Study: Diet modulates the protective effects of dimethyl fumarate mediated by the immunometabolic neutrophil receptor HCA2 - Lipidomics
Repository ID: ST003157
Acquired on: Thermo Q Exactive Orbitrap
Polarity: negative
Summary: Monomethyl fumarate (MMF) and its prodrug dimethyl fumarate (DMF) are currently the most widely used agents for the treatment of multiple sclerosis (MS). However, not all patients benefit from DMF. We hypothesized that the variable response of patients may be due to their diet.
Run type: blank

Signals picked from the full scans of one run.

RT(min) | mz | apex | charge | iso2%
20.68 | 312.172 | 2.3e4 | - | -
20.68 | 456.910 | 2.3e4 | - | -
20.68 | 623.085 | 2.3e4 | - | -
20.68 | 576.914 | 2.3e4 | - | -
20.68 | 555.098 | 2.3e4 | - | -
20.68 | 740.852 | 2.2e4 | - | -
20.68 | 467.448 | 2.2e4 | - | -
20.68 | 1114.739 | 2.2e4 | - | -
20.68 | 401.926 | 2.1e4 | - | -
20.68 | 664.884 | 2.1e4 | - | -
20.68 | 665.846 | 2.0e4 | - | -
20.68 | 833.863 | 2.0e4 | - | -
20.68 | 966.818 | 2.0e4 | - | -
20.68 | 487.111 | 1.9e4 | - | -
20.68 | 822.503 | 1.8e4 | - | -
20.68 | 768.899 | 1.8e4 | - | -
20.68 | 652.842 | 1.8e4 | - | -
20.68 | 677.864 | 1.7e4 | - | -
20.68 | 439.417 | 1.7e4 | - | -
20.72 | 888.882 | 6.8e4 | - | -
20.72 | 809.853 | 6.7e4 | 1 | -
20.72 | 820.894 | 6.4e4 | - | -
20.72 | 840.794 | 6.1e4 | - | -
20.72 | 908.780 | 5.6e4 | - | -
20.72 | 1068.801 | 5.6e4 | - | -
20.72 | 755.881 | 5.5e4 | - | -
20.72 | 562.899 | 5.5e4 | - | -
20.72 | 780.878 | 5.4e4 | - | -
20.72 | 877.841 | 5.0e4 | 1 | -
20.72 | 956.870 | 4.9e4 | - | -
20.72 | 706.817 | 4.9e4 | - | -
20.72 | 905.066 | 4.8e4 | 1 | -
20.72 | 1200.789 | 4.3e4 | - | -
20.72 | 916.854 | 4.3e4 | - | -
20.72 | 756.833 | 3.9e4 | - | -
20.72 | 1204.775 | 3.8e4 | - | -
20.72 | 848.866 | 3.7e4 | - | -
20.72 | 786.819 | 3.5e4 | - | -
20.72 | 824.822 | 3.4e4 | - | -
20.72 | 830.841 | 3.3e4 | - | -
20.72 | 444.891 | 3.2e4 | - | -
20.72 | 922.796 | 3.2e4 | - | -
20.72 | 799.823 | 3.2e4 | - | -
20.72 | 1041.041 | 3.1e4 | - | -
20.72 | 906.824 | 3.0e4 | - | -
20.72 | 564.937 | 3.0e4 | - | -
20.72 | 632.925 | 2.7e4 | - | -
20.72 | 1003.784 | 2.6e4 | - | -
20.72 | 924.794 | 2.6e4 | - | -
20.72 | 992.780 | 2.6e4 | - | -
20.72 | 1056.780 | 2.5e4 | - | -
20.72 | 760.863 | 2.5e4 | - | -
20.72 | 1095.817 | 2.4e4 | - | -
20.72 | 758.869 | 2.4e4 | - | -
20.72 | 813.840 | 2.4e4 | - | -
20.72 | 850.905 | 2.3e4 | - | -
20.72 | 1042.802 | 2.2e4 | - | -
20.72 | 731.883 | 2.2e4 | - | -
20.72 | 1106.799 | 2.1e4 | - | -
20.72 | 902.895 | 2.1e4 | - | -
20.72 | 700.913 | 2.0e4 | - | -
20.72 | 714.929 | 2.0e4 | - | -
20.72 | 844.855 | 1.9e4 | - | -
20.72 | 903.845 | 1.9e4 | - | -
20.72 | 1031.012 | 1.9e4 | - | -
20.72 | 1071.774 | 1.9e4 | - | -
20.72 | 653.819 | 1.8e4 | - | -
20.72 | 1160.832 | 1.8e4 | - | -
20.72 | 826.819 | 1.7e4 | - | -
20.76 | 704.429 | 7.5e4 | 1 | -
20.76 | 1078.829 | 7.1e4 | - | -
20.76 | 1000.812 | 7.0e4 | 1 | -
20.76 | 1146.815 | 6.4e4 | - | -
20.76 | 1132.800 | 6.4e4 | - | -
20.76 | 1122.772 | 5.0e4 | - | -
20.76 | 663.849 | 5.0e4 | - | -
20.76 | 976.767 | 5.0e4 | - | -
20.76 | 946.840 | 4.7e4 | - | -
20.76 | 973.053 | 4.5e4 | - | -
20.76 | 970.827 | 4.5e4 | - | -
20.76 | 694.400 | 4.4e4 | 1 | 84
20.76 | 945.829 | 4.4e4 | - | -
20.76 | 892.809 | 4.3e4 | - | -
20.76 | 798.848 | 4.2e4 | - | -
20.76 | 960.798 | 4.2e4 | - | -
20.76 | 959.846 | 4.1e4 | - | -
20.76 | 990.782 | 4.1e4 | - | -
20.76 | 1013.816 | 4.0e4 | 1 | -
20.76 | 842.791 | 3.8e4 | - | -
20.76 | 823.870 | 3.7e4 | - | -
20.76 | 910.778 | 3.6e4 | - | -
20.76 | 866.838 | 3.5e4 | - | -
20.76 | 1038.814 | 3.4e4 | - | -
20.76 | 934.824 | 3.2e4 | - | -
20.76 | 1214.805 | 3.1e4 | - | -
20.76 | 1190.759 | 3.1e4 | - | -
20.76 | 854.808 | 3.0e4 | - | -
20.76 | 1092.842 | 2.9e4 | - | -
20.76 | 974.813 | 2.8e4 | - | -
20.76 | 1028.786 | 2.6e4 | - | -
20.76 | 1027.832 | 2.5e4 | - | -
20.76 | 560.904 | 2.5e4 | - | -
20.76 | 1124.770 | 2.5e4 | - | -
20.76 | 963.025 | 2.5e4 | - | -
20.76 | 745.851 | 2.4e4 | - | -
20.76 | 1258.747 | 2.4e4 | - | -
20.76 | 765.876 | 2.3e4 | - | -
20.76 | 1272.761 | 2.3e4 | - | -
20.76 | 1112.742 | 2.2e4 | - | -
20.76 | 1058.771 | 2.2e4 | - | -
20.76 | 728.510 | 2.2e4 | - | -
20.76 | 1150.801 | 2.0e4 | - | -
20.76 | 826.857 | 2.0e4 | - | -
20.76 | 1180.730 | 1.9e4 | - | -
20.81 | 978.765 | 2.4e4 | - | -
20.81 | 794.763 | 2.2e4 | - | -
20.81 | 1268.774 | 2.1e4 | - | -
20.81 | 949.816 | 2.1e4 | - | -
20.81 | 652.459 | 1.8e4 | - | -
20.81 | 1085.791 | 1.8e4 | - | -
20.81 | 1096.772 | 1.8e4 | - | -
20.83 | 876.834 | 2.3e4 | - | -
20.83 | 987.069 | 2.1e4 | - | -
20.86 | 806.763 | 2.6e4 | - | -
20.97 | 808.780 | 4.1e4 | 1 | -
21.00 | 838.082 | 1.9e4 | - | -
21.15 | 722.432 | 6.0e4 | 1 | 45
21.15 | 760.493 | 5.5e4 | 1 | -
21.15 | 742.491 | 5.4e4 | - | -
21.15 | 1210.993 | 5.0e4 | 1 | 87
21.15 | 1239.025 | 4.7e4 | 1 | 59
21.15 | 694.401 | 4.2e4 | - | -
21.15 | 1154.930 | 4.0e4 | 1 | 63
21.15 | 666.370 | 3.9e4 | 1 | -
21.15 | 1268.060 | 3.4e4 | 1 | 49
21.15 | 1249.052 | 3.3e4 | 1 | -
21.15 | 770.522 | 3.3e4 | 1 | -
21.15 | 1222.023 | 3.3e4 | - | -
21.15 | 1193.994 | 3.0e4 | 1 | -
21.15 | 635.637 | 2.9e4 | - | -
21.15 | 1295.089 | 2.9e4 | - | -
21.15 | 1297.089 | 2.8e4 | 1 | -
21.15 | 1164.960 | 2.7e4 | - | -
21.15 | 751.467 | 2.6e4 | - | -
21.15 | 1126.898 | 2.4e4 | - | -
21.15 | 1277.082 | 2.4e4 | 1 | 52
21.15 | 789.527 | 1.7e4 | - | -
21.17 | 1182.963 | 3.7e4 | 1 | 97
21.17 | 1221.021 | 2.5e4 | - | -
21.17 | 1136.928 | 1.8e4 | 1 | -
21.19 | 1192.990 | 2.3e4 | - | -
21.21 | 527.449 | 4.6e4 | 1 | -
21.21 | 1015.837 | 2.2e4 | 1 | -
21.26 | 638.338 | 1.7e4 | - | -
21.31 | 649.653 | 3.4e4 | 1 | -
21.36 | 663.669 | 2.8e4 | - | -
21.43 | 851.094 | 2.4e4 | - | -
21.46 | 1001.858 | 6.6e4 | 1 | 28
21.53 | 999.843 | 7.0e4 | 1 | -
21.53 | 945.830 | 3.1e4 | - | -
21.53 | 1305.114 | 1.9e4 | - | -
21.55 | 1098.998 | 1.7e4 | - | -
21.57 | 1067.869 | 2.5e4 | 1 | -
21.59 | 677.684 | 3.1e4 | - | -
21.59 | 750.463 | 2.8e4 | - | -
21.59 | 992.781 | 2.1e4 | - | -
21.66 | 718.833 | 2.5e4 | - | -
21.66 | 1113.017 | 2.1e4 | - | -
21.68 | 881.829 | 2.0e4 | - | -
21.71 | 1351.150 | 1.9e4 | 1 | 95
21.74 | 788.523 | 6.1e4 | 1 | 37
21.74 | 1267.055 | 3.3e4 | - | -
21.74 | 816.555 | 3.1e4 | 1 | -
21.74 | 780.492 | 2.9e4 | - | -
21.74 | 1296.092 | 2.8e4 | - | -
21.74 | 678.396 | 2.5e4 | - | -
21.74 | 752.461 | 2.4e4 | - | -
21.74 | 1323.120 | 2.4e4 | 1 | 87
21.74 | 806.526 | 2.3e4 | - | -
21.74 | 687.429 | 2.2e4 | - | -
21.74 | 1380.184 | 2.0e4 | 1 | -
21.74 | 779.498 | 1.9e4 | - | -
21.74 | 1071.774 | 1.7e4 | - | -
21.76 | 704.429 | 5.2e4 | - | -
21.76 | 668.367 | 2.7e4 | - | -
21.78 | 428.069 | 3.4e4 | - | -
21.78 | 297.153 | 3.3e4 | - | -
21.78 | 503.882 | 2.6e4 | - | -
21.78 | 340.204 | 2.2e4 | - | -
21.81 | 459.328 | 6.6e4 | - | -
21.81 | 821.500 | 3.7e4 | - | -
21.81 | 691.699 | 3.1e4 | 1 | -
21.81 | 409.312 | 2.9e4 | - | -
21.81 | 353.201 | 2.6e4 | - | -
21.81 | 481.464 | 2.4e4 | - | -
21.81 | 747.761 | 2.3e4 | 1 | -
21.81 | 352.853 | 2.2e4 | - | -
21.81 | 789.806 | 1.7e4 | - | -
21.85 | 733.746 | 2.7e4 | 1 | -
21.85 | 719.730 | 2.2e4 | 1 | -
21.85 | 397.227 | 2.2e4 | - | -
21.85 | 761.777 | 2.1e4 | - | -
21.85 | 523.510 | 1.8e4 | - | -
21.85 | 803.823 | 1.8e4 | - | -
21.87 | 705.714 | 4.1e4 | 1 | -
21.90 | 1965.933 | 3.8e4 | - | -
21.90 | 265.148 | 2.9e4 | - | -
21.90 | 1266.985 | 2.8e4 | - | -
21.90 | 393.172 | 2.7e4 | - | -
21.90 | 309.175 | 2.1e4 | - | -
21.98 | 701.102 | 6.9e4 | - | -
21.98 | 595.861 | 6.7e4 | - | -
21.98 | 698.874 | 6.2e4 | - | -
21.98 | 568.841 | 6.1e4 | - | -
21.98 | 730.859 | 5.9e4 | - | -
21.98 | 706.816 | 5.7e4 | - | -
21.98 | 755.880 | 5.1e4 | - | -
21.98 | 774.801 | 4.7e4 | - | -
21.98 | 780.878 | 4.3e4 | - | -
21.98 | 662.871 | 4.1e4 | - | -
21.98 | 527.873 | 3.7e4 | - | -
21.98 | 827.049 | 3.6e4 | - | -
21.98 | 1112.741 | 3.5e4 | - | -
21.98 | 500.853 | 3.4e4 | - | -
21.98 | 526.895 | 3.1e4 | - | -
21.98 | 374.907 | 3.0e4 | - | -
21.98 | 634.118 | 2.9e4 | - | -
21.98 | 650.845 | 2.9e4 | - | -
21.98 | 762.779 | 2.6e4 | - | -
21.98 | 856.804 | 2.5e4 | - | -
21.98 | 838.081 | 2.5e4 | - | -
21.98 | 582.856 | 2.4e4 | - | -
21.98 | 306.919 | 2.4e4 | - | -
21.98 | 788.818 | 2.4e4 | - | -
21.98 | 597.858 | 2.3e4 | - | -
21.98 | 966.738 | 2.2e4 | - | -
21.98 | 745.852 | 2.2e4 | - | -
21.98 | 555.098 | 2.0e4 | - | -
21.98 | 836.888 | 1.9e4 | 1 | -
22.01 | 704.819 | 7.4e4 | - | -
22.01 | 636.830 | 6.3e4 | - | -
22.01 | 772.806 | 6.1e4 | - | -
22.01 | 731.836 | 5.7e4 | - | -
22.01 | 840.794 | 5.6e4 | - | -
22.01 | 834.849 | 5.6e4 | 1 | -
22.01 | 945.827 | 5.6e4 | - | -
22.01 | 891.858 | 5.3e4 | - | -
22.01 | 976.767 | 4.7e4 | - | -
22.01 | 916.854 | 4.6e4 | - | -
22.01 | 867.810 | 4.5e4 | - | -
22.01 | 848.866 | 4.5e4 | - | -
22.01 | 878.853 | 4.4e4 | - | -
22.01 | 908.781 | 4.4e4 | - | -
22.01 | 854.808 | 4.3e4 | - | -
22.01 | 663.849 | 4.1e4 | - | -
22.01 | 934.823 | 3.9e4 | - | -
22.01 | 799.824 | 3.8e4 | - | -
22.01 | 824.822 | 3.6e4 | - | -
22.01 | 960.798 | 3.3e4 | - | -
22.01 | 892.810 | 3.3e4 | - | -
22.01 | 1058.769 | 3.2e4 | - | -
22.01 | 756.833 | 3.2e4 | - | -
22.01 | 895.037 | 3.2e4 | - | -
22.01 | 906.826 | 3.1e4 | - | -
22.01 | 922.796 | 3.0e4 | - | -
22.01 | 935.798 | 2.9e4 | - | -
22.01 | 718.833 | 2.8e4 | - | -
22.01 | 1003.785 | 2.8e4 | - | -
22.01 | 963.025 | 2.7e4 | - | -
22.01 | 984.843 | 2.7e4 | - | -
22.01 | 992.781 | 2.5e4 | - | -
22.01 | 974.815 | 2.5e4 | - | -
22.01 | 787.848 | 2.2e4 | - | -
22.01 | 808.842 | 2.2e4 | - | -
22.01 | 733.834 | 2.0e4 | - | -
22.01 | 838.839 | 1.9e4 | - | -
22.01 | 677.863 | 1.8e4 | - | -
22.01 | 776.796 | 1.8e4 | - | -
22.03 | 881.827 | 2.2e4 | - | -
22.03 | 869.087 | 2.0e4 | - | -
22.03 | 650.364 | 2.0e4 | - | -
22.03 | 1095.818 | 1.9e4 | - | -
22.03 | 688.847 | 1.9e4 | - | -
22.03 | 869.811 | 1.8e4 | - | -
22.03 | 1031.014 | 1.8e4 | - | -
22.05 | 816.555 | 6.1e4 | 1 | -
22.05 | 760.492 | 5.6e4 | - | -
22.05 | 694.400 | 4.5e4 | - | -
22.05 | 750.463 | 4.0e4 | - | -
22.05 | 806.525 | 3.8e4 | 1 | 72
22.05 | 778.494 | 3.7e4 | 1 | 59
22.05 | 834.558 | 2.6e4 | - | -
22.05 | 649.369 | 2.6e4 | - | -
22.05 | 734.459 | 2.6e4 | - | -
22.05 | 752.461 | 2.5e4 | - | -
22.05 | 667.372 | 2.4e4 | - | -
22.05 | 845.589 | 2.3e4 | 1 | -
22.05 | 790.522 | 2.2e4 | - | -
22.05 | 640.335 | 2.1e4 | - | -
22.05 | 762.491 | 2.1e4 | - | -
22.05 | 1085.792 | 1.8e4 | - | -
22.07 | 1182.727 | 2.1e4 | - | -
22.07 | 836.556 | 1.9e4 | - | -
22.07 | 974.058 | 1.7e4 | - | -
22.12 | 1055.057 | 1.8e4 | - | -
22.14 | 311.202 | 4.5e4 | - | -
22.14 | 691.073 | 2.0e4 | - | -
22.14 | 1218.786 | 1.8e4 | - | -
22.14 | 1110.792 | 1.7e4 | - | -
22.17 | 1114.739 | 1.8e4 | - | -
22.17 | 1060.768 | 1.7e4 | - | -
22.19 | 830.843 | 1.9e4 | - | -
22.24 | 1437.241 | 2.2e4 | - | -
22.26 | 1270.057 | 1.8e4 | - | -
22.26 | 646.941 | 1.8e4 | - | -
22.28 | 712.891 | 3.6e4 | - | -
22.30 | 835.857 | 2.4e4 | - | -
22.30 | 1149.790 | 2.2e4 | - | -
22.30 | 1039.820 | 1.7e4 | - | -
22.32 | 460.331 | 2.3e4 | - | -
22.32 | 964.826 | 2.2e4 | - | -
22.37 | 1150.802 | 2.1e4 | - | -
22.37 | 1394.722 | 1.8e4 | - | -
22.39 | 1138.784 | 2.0e4 | - | -
22.39 | 962.833 | 1.8e4 | - | -
22.41 | 469.913 | 3.7e4 | - | -
22.44 | 966.819 | 2.0e4 | - | -
22.46 | 762.853 | 1.7e4 | - | -
22.48 | 1028.790 | 2.1e4 | - | -
22.48 | 1520.337 | 2.1e4 | - | -
22.48 | 906.825 | 2.0e4 | - | -
22.51 | 551.917 | 3.7e4 | - | -
22.51 | 786.820 | 3.2e4 | - | -
22.51 | 854.615 | 2.9e4 | - | -
22.51 | 813.840 | 2.2e4 | - | -
22.51 | 908.861 | 2.1e4 | - | -
22.51 | 1060.768 | 2.0e4 | - | -
22.51 | 991.809 | 2.0e4 | - | -
22.53 | 760.863 | 2.6e4 | - | -
22.53 | 1114.738 | 2.1e4 | - | -
22.55 | 1065.999 | 2.2e4 | - | -
22.55 | 867.857 | 2.2e4 | - | -
22.55 | 1270.055 | 1.9e4 | - | -
22.58 | 594.883 | 3.7e4 | - | -
22.58 | 906.070 | 1.9e4 | - | -
22.60 | 1096.775 | 2.2e4 | - | -
22.60 | 1408.735 | 1.7e4 | - | -
22.62 | 1217.778 | 2.4e4 | 1 | -
22.62 | 935.844 | 2.0e4 | - | -
22.64 | 821.843 | 2.2e4 | - | -
22.64 | 1123.776 | 2.2e4 | - | -
22.64 | 1335.149 | 2.0e4 | - | -
22.68 | 1228.818 | 2.7e4 | - | -
22.68 | 956.711 | 2.4e4 | - | -
22.68 | 864.587 | 2.1e4 | - | -
22.68 | 700.913 | 2.0e4 | - | -
22.68 | 1394.720 | 2.0e4 | - | -
22.68 | 1213.993 | 1.8e4 | - | -
22.71 | 1030.819 | 1.9e4 | - | -
22.73 | 1137.787 | 2.1e4 | - | -
22.73 | 770.093 | 2.0e4 | - | -
22.75 | 766.861 | 6.2e4 | - | -
22.75 | 872.617 | 5.1e4 | 1 | 50
22.75 | 1379.178 | 4.3e4 | - | -
22.75 | 1306.115 | 4.2e4 | 1 | -
22.75 | 1351.148 | 3.9e4 | 1 | 102
22.75 | 1295.086 | 3.8e4 | 1 | 89
22.75 | 1323.117 | 3.8e4 | 1 | -
22.75 | 1436.244 | 3.2e4 | - | -
22.75 | 1100.866 | 3.2e4 | - | -
22.75 | 862.588 | 3.1e4 | - | -
22.75 | 1419.242 | 2.9e4 | - | -
22.75 | 724.429 | 2.8e4 | - | -
22.75 | 845.589 | 2.7e4 | - | -
22.75 | 640.334 | 2.6e4 | - | -
22.75 | 1391.212 | 2.6e4 | - | -
22.75 | 1326.115 | 2.6e4 | - | -
22.75 | 695.403 | 2.4e4 | - | -
22.75 | 882.646 | 2.4e4 | - | -
22.75 | 1410.213 | 2.3e4 | - | -
22.75 | 883.649 | 2.3e4 | - | -
22.75 | 938.709 | 2.2e4 | - | -
22.75 | 1242.024 | 2.1e4 | - | -
22.75 | 659.397 | 2.1e4 | - | -
22.75 | 901.652 | 2.1e4 | - | -
22.75 | 700.442 | 2.0e4 | - | -
22.75 | 1529.364 | 1.7e4 | - | -
22.75 | 790.522 | 1.7e4 | - | -
22.77 | 984.842 | 2.6e4 | - | -
22.77 | 881.827 | 1.8e4 | - | -
22.82 | 1138.781 | 2.5e4 | - | -
22.87 | 1112.742 | 2.3e4 | - | -
22.87 | 720.830 | 2.1e4 | - | -
22.89 | 1548.366 | 1.9e4 | - | -
22.89 | 1447.273 | 1.8e4 | - | -
22.91 | 619.905 | 4.7e4 | - | -
22.91 | 1066.807 | 2.3e4 | - | -
22.94 | 1069.801 | 2.9e4 | - | -
22.94 | 1286.770 | 2.4e4 | - | -
22.94 | 908.861 | 2.0e4 | - | -
